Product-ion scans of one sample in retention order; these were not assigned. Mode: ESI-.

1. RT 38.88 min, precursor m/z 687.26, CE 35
- 345.00:58
- 361.31:54
- 363.28:257
- 432.99:41
- 435.18:60
- 465.33:94
- 507.34:250
- 509.41:51
- 523.65:49
- 524.68:167
- 525.33:999
- 597.40:129
- 627.23:80
- 643.26:41
- 651.45:41
- 665.00:80
- 668.45:138
- 669.28:169

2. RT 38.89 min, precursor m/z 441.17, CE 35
- 153.08:171
- 177.01:169
- 179.10:80
- 221.06:433
- 259.25:137
- 263.07:128
- 277.18:999
- 295.10:94
- 321.20:199
- 331.22:193
- 349.28:155
- 351.21:93
- 361.33:184
- 381.13:329
- 395.13:153
- 405.12:83
- 411.29:930
- 423.12:717

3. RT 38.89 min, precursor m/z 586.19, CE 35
- 199.05:157
- 270.90:47
- 301.12:60
- 343.20:46
- 361.12:999
- 433.02:52
- 462.56:30
- 523.14:115
- 542.35:100

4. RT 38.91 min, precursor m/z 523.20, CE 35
- 199.09:50
- 343.19:74
- 361.18:999
- 433.26:100
- 463.25:130
- 495.51:39
- 505.19:82

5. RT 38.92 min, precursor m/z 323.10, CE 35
- 100.98:224
- 112.98:297
- 124.98:53
- 142.90:253
- 158.99:67
- 160.24:69
- 161.03:999
- 178.97:152
- 189.09:52
- 203.05:173
- 221.08:159
- 233.03:931
- 235.11:88
- 275.06:77
- 277.05:225
- 293.20:58
- 304.21:171
- 305.19:417

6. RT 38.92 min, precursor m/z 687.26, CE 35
- 318.96:67
- 341.21:33
- 361.26:39
- 363.08:281
- 435.21:33
- 465.50:48
- 506.40:32
- 507.36:135
- 525.29:999
- 596.88:76
- 597.48:153
- 608.16:34
- 626.21:69
- 627.35:302
- 643.46:67
- 651.20:40
- 668.62:40
- 669.32:47

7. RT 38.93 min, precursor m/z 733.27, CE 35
- 503.33:251
- 541.59:183
- 553.24:822
- 571.28:765
- 621.76:210
- 635.38:216
- 642.30:519
- 646.25:256
- 651.96:277
- 672.42:506
- 673.28:220
- 702.25:490
- 703.34:294
- 712.39:268
- 714.65:999
- 715.54:276
- 718.03:187
- 719.14:191

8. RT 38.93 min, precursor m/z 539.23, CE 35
- 199.12:51
- 359.31:96
- 377.28:999
- 449.21:173
- 479.24:35
- 493.36:467

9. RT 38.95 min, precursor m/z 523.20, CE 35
- 199.16:54
- 361.26:999
- 433.32:125
- 463.14:154
- 505.29:100

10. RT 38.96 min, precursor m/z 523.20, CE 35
- 200.16:72
- 269.06:54
- 271.45:44
- 307.31:43
- 361.29:549
- 362.21:999
- 377.16:50
- 403.81:39
- 433.24:43
- 434.21:125
- 462.32:40
- 464.34:131
- 476.53:45
- 480.27:124
- 493.45:41
- 502.24:51
- 505.28:64
- 506.19:112

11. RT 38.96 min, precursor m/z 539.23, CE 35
- 199.17:46
- 359.21:108
- 377.27:999
- 449.22:116
- 493.35:857
- 503.37:54
- 521.22:43

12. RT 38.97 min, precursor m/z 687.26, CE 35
- 280.69:45
- 363.31:207
- 420.80:48
- 503.25:174
- 507.37:457
- 525.25:999
- 596.27:88
- 597.56:64
- 627.29:65
- 647.41:228
- 650.11:134
- 665.06:54
- 667.93:62
- 669.38:244
- 678.36:42

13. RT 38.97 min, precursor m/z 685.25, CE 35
- 199.12:95
- 223.00:31
- 300.94:41
- 343.26:257
- 361.19:350
- 383.22:42
- 433.30:30
- 462.83:31
- 505.31:183
- 523.25:999
- 565.26:65
- 579.45:43
- 595.17:224
- 607.17:88
- 619.54:39
- 625.22:502
- 641.16:69
- 667.30:165

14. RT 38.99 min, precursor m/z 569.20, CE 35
- 241.33:96
- 274.20:92
- 279.06:111
- 287.00:67
- 345.17:105
- 379.21:193
- 389.38:135
- 391.17:125
- 407.07:226
- 449.41:145
- 459.03:120
- 461.42:136
- 479.37:186
- 523.22:142
- 525.18:215
- 549.32:999
- 551.46:83
- 552.50:69

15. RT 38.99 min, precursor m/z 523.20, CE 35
- 199.23:65
- 200.07:66
- 271.73:54
- 358.11:61
- 359.32:60
- 361.26:478
- 362.26:999
- 404.89:41
- 411.96:44
- 418.33:62
- 434.10:172
- 436.22:42
- 463.00:115
- 464.28:162
- 476.14:61
- 478.80:51
- 484.36:76
- 506.17:147

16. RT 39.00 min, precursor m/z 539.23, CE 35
- 199.06:30
- 359.09:60
- 377.29:590
- 449.31:100
- 493.26:999

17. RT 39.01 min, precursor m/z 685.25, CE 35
- 199.11:328
- 229.13:56
- 300.95:187
- 343.21:622
- 361.22:599
- 383.39:205
- 461.54:131
- 463.09:94
- 503.23:83
- 505.38:201
- 523.28:999
- 565.26:83
- 595.23:476
- 607.51:186
- 616.65:72
- 625.27:890
- 641.42:87
- 667.10:363

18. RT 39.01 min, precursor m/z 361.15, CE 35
- 112.98:34
- 142.99:39
- 161.01:72
- 165.14:36
- 199.09:110
- 200.17:133
- 201.07:999
- 243.15:49
- 272.26:46
- 273.04:180
- 302.04:65
- 303.21:174
- 319.26:144
- 327.18:35
- 344.61:45
- 345.30:204

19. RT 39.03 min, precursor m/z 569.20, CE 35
- 297.14:129
- 327.01:309
- 334.13:125
- 339.25:167
- 345.29:168
- 347.29:125
- 387.22:200
- 389.45:250
- 397.44:126
- 407.38:477
- 416.97:139
- 473.13:215
- 508.63:169
- 509.32:364
- 537.14:173
- 549.26:999
- 550.13:129
- 551.37:294

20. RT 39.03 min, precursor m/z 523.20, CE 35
- 178.97:251
- 183.02:110
- 201.17:258
- 273.00:51
- 303.16:158
- 327.32:61
- 345.21:189
- 347.36:41
- 357.22:46
- 361.33:124
- 362.42:359
- 363.20:835
- 405.18:281
- 434.51:76
- 435.18:999
- 446.72:63
- 465.25:992
- 507.36:385

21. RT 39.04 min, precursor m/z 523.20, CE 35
- 199.01:31
- 243.23:38
- 344.16:81
- 346.31:33
- 361.31:653
- 362.25:999
- 404.14:57
- 422.16:37
- 434.33:47
- 464.39:151
- 484.46:37
- 487.47:42
- 501.94:33
- 506.07:237

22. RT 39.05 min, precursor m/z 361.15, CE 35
- 142.89:49
- 160.84:100
- 164.99:37
- 199.03:81
- 200.17:61
- 201.16:999
- 243.16:54
- 272.99:200
- 303.14:274
- 319.24:115
- 333.16:44
- 345.23:208

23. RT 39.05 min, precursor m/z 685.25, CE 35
- 199.13:203
- 301.08:78
- 343.21:216
- 361.12:534
- 433.42:56
- 463.24:116
- 505.04:277
- 523.23:999
- 589.26:64
- 595.18:517
- 607.32:288
- 625.35:964
- 641.38:117
- 649.51:68
- 653.40:67
- 655.46:74
- 666.47:66
- 667.31:370

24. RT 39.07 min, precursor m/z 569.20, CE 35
- 230.34:181
- 259.31:173
- 264.96:182
- 315.45:726
- 329.08:198
- 341.01:176
- 345.08:408
- 381.23:179
- 389.13:381
- 407.14:567
- 453.42:165
- 462.93:210
- 479.27:360
- 505.26:196
- 523.03:277
- 525.43:999
- 548.01:240
- 549.39:630

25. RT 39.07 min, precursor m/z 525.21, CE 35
- 179.00:253
- 183.17:64
- 199.09:43
- 201.17:199
- 303.26:139
- 345.29:179
- 347.44:124
- 361.18:57
- 362.49:194
- 363.23:797
- 405.24:220
- 435.24:999
- 465.27:607
- 476.37:55
- 489.30:92
- 495.22:50
- 506.66:67
- 507.39:445

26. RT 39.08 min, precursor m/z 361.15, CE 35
- 143.00:43
- 160.93:63
- 199.08:146
- 200.10:85
- 201.06:999
- 243.20:43
- 272.14:36
- 273.08:195
- 302.23:35
- 303.22:225
- 319.34:196
- 333.25:30
- 345.20:223

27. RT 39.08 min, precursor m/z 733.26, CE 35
- 383.43:209
- 507.19:331
- 508.34:261
- 553.31:405
- 569.40:194
- 570.42:198
- 571.31:366
- 603.35:345
- 604.33:203
- 642.87:999
- 671.06:330
- 687.28:205
- 688.46:345
- 689.48:472
- 692.97:203
- 714.51:414
- 715.48:230
- 723.58:457

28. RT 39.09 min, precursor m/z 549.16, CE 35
- 172.94:47
- 267.26:93
- 313.21:80
- 320.25:47
- 342.69:50
- 369.24:66
- 387.29:471
- 453.59:57
- 459.13:255
- 467.83:55
- 469.17:62
- 489.21:416
- 503.30:999
- 505.48:46
- 518.00:43
- 521.59:92
- 526.56:100
- 531.09:85

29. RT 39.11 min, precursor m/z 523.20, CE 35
- 179.03:113
- 183.18:63
- 201.13:278
- 273.08:56
- 303.21:144
- 327.09:54
- 345.20:121
- 361.38:60
- 362.19:106
- 363.19:806
- 405.29:358
- 417.24:88
- 435.22:999
- 465.27:941
- 481.48:54
- 488.92:55
- 495.15:86
- 507.14:533

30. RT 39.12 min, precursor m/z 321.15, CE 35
- 100.94:30
- 112.99:52
- 159.11:430
- 201.19:31
- 303.18:999

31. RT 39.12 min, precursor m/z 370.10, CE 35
- 323.31:162
- 324.19:999

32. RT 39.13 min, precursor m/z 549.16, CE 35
- 173.03:89
- 191.05:217
- 254.93:133
- 331.14:405
- 369.11:396
- 375.30:146
- 386.97:807
- 387.66:202
- 459.27:637
- 470.98:98
- 489.28:510
- 503.29:999
- 505.38:111
- 519.00:166
- 530.86:251
- 531.47:180
- 533.36:119
- 540.57:273

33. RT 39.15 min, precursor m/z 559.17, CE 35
- 199.13:116
- 343.16:34
- 361.12:999
- 432.51:40
- 463.06:88
- 505.25:50
- 523.02:372

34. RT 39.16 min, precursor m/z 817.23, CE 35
- 383.29:811
- 431.35:373
- 444.93:371
- 453.28:389
- 508.21:643
- 637.13:785
- 646.33:385
- 655.26:511
- 696.60:315
- 706.45:701
- 719.40:312
- 723.03:335
- 754.57:284
- 765.76:399
- 770.54:396
- 772.27:999
- 794.77:494
- 795.37:453

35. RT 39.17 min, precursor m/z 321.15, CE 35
- 113.01:40
- 159.09:407
- 303.25:999

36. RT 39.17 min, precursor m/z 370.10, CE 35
- 323.23:154
- 324.14:999

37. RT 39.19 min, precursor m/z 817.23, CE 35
- 297.00:379
- 308.46:388
- 383.19:393
- 474.65:278
- 581.59:230
- 625.23:305
- 635.36:214
- 726.90:394
- 735.19:286
- 741.43:235
- 770.76:280
- 771.45:227
- 780.36:767
- 784.70:760
- 786.21:999
- 794.50:535
- 795.23:478
- 798.63:691

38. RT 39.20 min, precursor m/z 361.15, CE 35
- 155.06:51
- 161.03:31
- 199.04:999
- 223.13:39
- 241.15:53
- 271.05:315
- 301.13:357
- 331.28:38
- 343.15:60

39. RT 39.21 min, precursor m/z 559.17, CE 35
- 199.01:77
- 361.21:999
- 432.96:67
- 462.84:78
- 505.27:31
- 522.98:250

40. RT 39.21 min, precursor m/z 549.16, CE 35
- 297.17:160
- 327.32:291
- 331.22:127
- 351.43:105
- 372.99:197
- 383.61:151
- 386.31:240
- 387.24:999
- 394.89:134
- 429.32:338
- 441.45:118
- 458.77:565
- 459.37:667
- 489.35:319
- 503.33:782
- 505.52:199
- 519.26:138
- 531.30:171

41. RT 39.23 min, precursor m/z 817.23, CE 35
- 291.20:577
- 474.28:620
- 491.38:399
- 619.48:366
- 637.39:531
- 643.12:463
- 665.53:407
- 671.39:390
- 673.52:593
- 679.17:385
- 702.27:416
- 736.71:723
- 753.51:367
- 755.54:360
- 771.31:677
- 772.33:703
- 773.40:999
- 799.31:615

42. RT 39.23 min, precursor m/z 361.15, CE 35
- 155.12:38
- 160.91:43
- 199.09:999
- 223.16:53
- 241.11:46
- 271.05:267
- 301.17:265
- 343.20:67

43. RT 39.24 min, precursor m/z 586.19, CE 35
- 199.14:112
- 270.92:74
- 301.06:78
- 343.09:49
- 361.21:999
- 433.19:83
- 463.08:51
- 522.97:127

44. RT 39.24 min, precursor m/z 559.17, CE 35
- 199.08:82
- 301.18:70
- 343.11:37
- 361.24:999
- 397.32:33
- 432.98:67
- 463.02:110
- 505.21:30
- 523.05:300

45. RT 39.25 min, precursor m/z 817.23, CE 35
- 272.12:327
- 339.89:342
- 374.34:442
- 473.99:484
- 538.77:358
- 637.22:347
- 648.44:334
- 655.37:439
- 656.34:670
- 677.38:669
- 722.38:309
- 744.04:525
- 756.39:275
- 771.44:984
- 773.32:999
- 778.96:374
- 799.51:379
- 808.47:419

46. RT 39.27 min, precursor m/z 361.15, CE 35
- 155.01:58
- 161.01:33
- 199.14:999
- 223.17:65
- 241.03:47
- 271.09:348
- 301.14:341
- 331.10:32
- 343.14:52

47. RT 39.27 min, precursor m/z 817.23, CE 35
- 252.88:315
- 491.23:570
- 525.36:193
- 536.18:188
- 555.34:207
- 595.72:254
- 620.32:325
- 635.58:425
- 655.05:406
- 656.28:626
- 686.57:394
- 738.54:293
- 758.21:196
- 762.00:302
- 773.73:999
- 774.67:549
- 799.68:343
- 800.57:244

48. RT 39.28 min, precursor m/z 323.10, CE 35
- 100.96:172
- 112.95:314
- 119.05:57
- 124.99:61
- 143.00:278
- 160.93:999
- 167.09:61
- 178.91:183
- 203.07:95
- 221.09:171
- 233.00:761
- 235.19:102
- 263.15:41
- 275.12:65
- 277.18:244
- 279.06:45
- 293.04:92
- 305.08:427

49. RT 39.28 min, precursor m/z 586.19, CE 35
- 199.03:123
- 301.06:42
- 343.05:35
- 361.13:999
- 462.90:57
- 523.09:131

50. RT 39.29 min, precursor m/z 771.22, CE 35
- 301.10:347
- 463.12:999
- 609.27:150

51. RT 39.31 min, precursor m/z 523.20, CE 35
- 343.25:79
- 361.23:999
- 403.37:62
- 421.23:35
- 433.20:166
- 463.27:246
- 505.30:106

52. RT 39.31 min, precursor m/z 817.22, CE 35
- 330.03:220
- 333.39:195
- 555.50:593
- 593.18:224
- 637.34:469
- 655.41:574
- 669.29:276
- 670.45:273
- 681.42:321
- 702.36:241
- 704.25:248
- 728.29:259
- 757.32:270
- 761.34:311
- 771.98:999
- 773.72:584
- 786.95:481
- 799.13:207

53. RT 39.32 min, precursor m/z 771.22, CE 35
- 301.18:357
- 463.26:999
- 609.17:156

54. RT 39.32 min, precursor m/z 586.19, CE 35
- 199.15:105
- 301.01:40
- 343.13:43
- 361.17:999
- 433.32:32
- 463.12:41
- 523.05:90

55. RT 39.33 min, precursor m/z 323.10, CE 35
- 100.97:189
- 112.97:297
- 124.94:60
- 131.03:60
- 142.95:203
- 160.92:999
- 179.01:205
- 197.04:54
- 202.97:131
- 221.01:184
- 233.09:688
- 235.15:71
- 263.16:64
- 275.12:70
- 277.14:172
- 279.15:58
- 293.14:49
- 305.17:357

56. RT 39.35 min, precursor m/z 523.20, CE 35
- 343.15:79
- 361.29:999
- 403.34:54
- 433.24:128
- 463.32:266
- 505.22:59

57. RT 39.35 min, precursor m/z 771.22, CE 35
- 301.12:310
- 463.18:999
- 608.66:41
- 609.39:91

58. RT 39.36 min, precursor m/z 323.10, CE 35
- 100.90:216
- 113.01:330
- 125.05:84
- 142.98:252
- 160.96:999
- 167.08:59
- 178.87:200
- 197.06:62
- 203.08:122
- 215.01:70
- 221.12:157
- 233.01:978
- 235.11:110
- 263.03:76
- 275.12:77
- 277.19:225
- 293.18:75
- 305.18:462

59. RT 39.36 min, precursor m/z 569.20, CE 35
- 245.00:45
- 258.08:107
- 390.11:90
- 407.36:109
- 408.19:51
- 422.97:44
- 455.39:51
- 456.55:130
- 480.06:46
- 496.22:47
- 510.37:70
- 526.21:74
- 534.27:36
- 536.37:220
- 548.51:59
- 550.23:44
- 552.19:73
- 553.36:999

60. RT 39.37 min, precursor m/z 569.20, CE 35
- 228.17:102
- 298.88:160
- 345.71:137
- 391.30:129
- 407.20:125
- 428.95:171
- 451.29:101
- 489.35:151
- 493.28:102
- 510.38:156
- 527.34:314
- 536.39:190
- 537.47:319
- 551.40:265
- 552.65:99
- 553.30:999
- 554.28:839
- 554.91:147

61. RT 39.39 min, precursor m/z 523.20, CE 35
- 343.14:41
- 361.27:999
- 403.32:51
- 433.32:174
- 463.28:201
- 505.31:60

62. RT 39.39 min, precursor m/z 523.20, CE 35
- 344.26:78
- 361.25:466
- 362.31:999
- 404.33:73
- 415.36:44
- 434.20:142
- 464.36:318
- 480.22:33
- 506.22:164

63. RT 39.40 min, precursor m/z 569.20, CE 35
- 258.21:138
- 342.80:74
- 351.25:67
- 369.20:80
- 411.12:77
- 438.04:67
- 456.26:120
- 457.24:176
- 511.23:122
- 527.26:94
- 536.35:630
- 537.29:202
- 542.34:117
- 551.44:95
- 552.76:484
- 553.45:999
- 554.34:638
- 555.97:118

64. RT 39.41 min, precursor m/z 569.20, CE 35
- 227.08:39
- 345.32:36
- 347.24:37
- 408.37:38
- 453.91:38
- 456.40:104
- 480.14:60
- 507.05:39
- 510.36:39
- 524.35:61
- 525.21:35
- 526.33:36
- 527.64:83
- 535.55:41
- 536.32:399
- 549.41:43
- 550.19:82
- 553.38:999

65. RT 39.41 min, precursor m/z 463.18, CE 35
- 300.03:72
- 301.19:999
- 361.16:52

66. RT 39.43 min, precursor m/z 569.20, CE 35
- 307.08:139
- 339.38:244
- 382.95:137
- 391.45:190
- 407.26:287
- 419.22:157
- 472.89:131
- 479.16:480
- 493.35:175
- 509.29:128
- 511.50:181
- 521.23:151
- 533.94:188
- 537.57:149
- 541.86:308
- 549.22:999
- 551.27:670
- 553.56:270

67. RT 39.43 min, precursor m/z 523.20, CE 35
- 200.12:48
- 344.28:57
- 361.20:517
- 362.22:999
- 404.24:89
- 433.45:42
- 434.29:235
- 436.38:30
- 446.46:33
- 462.59:81
- 464.32:194
- 466.65:56
- 479.06:30
- 480.25:36
- 506.24:115

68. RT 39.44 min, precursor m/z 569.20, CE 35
- 312.42:140
- 343.24:90
- 347.18:204
- 351.14:107
- 357.30:115
- 371.90:153
- 391.15:101
- 393.34:185
- 394.28:121
- 409.08:260
- 481.37:170
- 527.29:338
- 536.05:223
- 537.15:346
- 541.33:145
- 551.75:159
- 553.26:999
- 554.41:406

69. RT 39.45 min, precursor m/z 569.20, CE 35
- 258.15:45
- 268.99:85
- 288.20:49
- 319.50:44
- 391.67:51
- 407.20:188
- 408.10:51
- 455.93:130
- 462.34:75
- 510.31:65
- 526.18:84
- 527.20:61
- 531.06:81
- 536.22:539
- 548.06:67
- 549.05:52
- 552.28:112
- 553.37:999

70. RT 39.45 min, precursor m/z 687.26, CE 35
- 345.37:163
- 361.34:43
- 363.17:148
- 434.89:44
- 459.64:39
- 505.38:49
- 507.25:94
- 521.59:43
- 524.34:63
- 525.40:999
- 567.39:43
- 596.51:140
- 597.41:68
- 609.40:55
- 627.30:156
- 643.23:39
- 668.49:197
- 669.45:189

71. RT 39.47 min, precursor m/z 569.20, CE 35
- 190.99:147
- 325.25:138
- 333.69:146
- 345.03:146
- 407.23:639
- 431.20:213
- 465.22:175
- 479.70:150
- 491.54:162
- 511.15:308
- 521.28:148
- 524.46:172
- 549.25:999
- 550.14:123
- 551.21:738
- 552.24:196
- 555.78:183
- 560.74:243

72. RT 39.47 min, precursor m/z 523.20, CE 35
- 201.12:97
- 272.93:56
- 303.20:52
- 327.19:31
- 345.29:137
- 361.27:66
- 362.56:99
- 363.20:999
- 405.08:131
- 417.27:31
- 434.62:59
- 435.30:338
- 465.20:220
- 495.09:43
- 507.28:300

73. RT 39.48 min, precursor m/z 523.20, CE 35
- 343.20:33
- 344.33:75
- 361.25:208
- 362.33:999
- 404.32:81
- 434.27:156
- 464.19:286
- 493.97:66
- 506.04:142

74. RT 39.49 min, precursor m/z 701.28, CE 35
- 521.37:60
- 539.24:127
- 655.42:999

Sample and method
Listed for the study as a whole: food metagenome, blank sample
Instrument: LTQ-FT (Thermo Fisher Scientific)
Run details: food: Honey; organism: food metagenome
Dataset: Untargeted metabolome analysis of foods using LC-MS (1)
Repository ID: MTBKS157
